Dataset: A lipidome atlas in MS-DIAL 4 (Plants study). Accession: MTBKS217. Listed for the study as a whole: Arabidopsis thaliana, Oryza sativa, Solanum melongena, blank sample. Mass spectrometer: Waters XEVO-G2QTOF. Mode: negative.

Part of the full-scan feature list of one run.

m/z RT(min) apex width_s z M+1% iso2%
129.9369 14.42 3.0e2 3 - - -
226.9005 14.43 2.7e2 1 - - -
144.9250 14.43 4.0e2 3 - - -
162.8363 14.43 3.3e2 3 - - -
127.8694 14.43 3.2e2 3 - - -
142.8830 14.43 2.6e2 4 - - -
229.8776 14.44 2.7e2 2 - - -
160.8378 14.44 2.5e2 1 - - -
257.8155 14.45 5.4e2 2 - - -
322.7108 14.45 3.2e2 2 - - -
125.8747 14.46 4.8e2 2 - - -
313.9647 14.46 3.3e2 2 - - -
263.8898 14.48 2.9e2 2 - - -
182.8378 14.48 4.4e2 2 - - -
305.9335 14.48 3.1e2 2 - - -
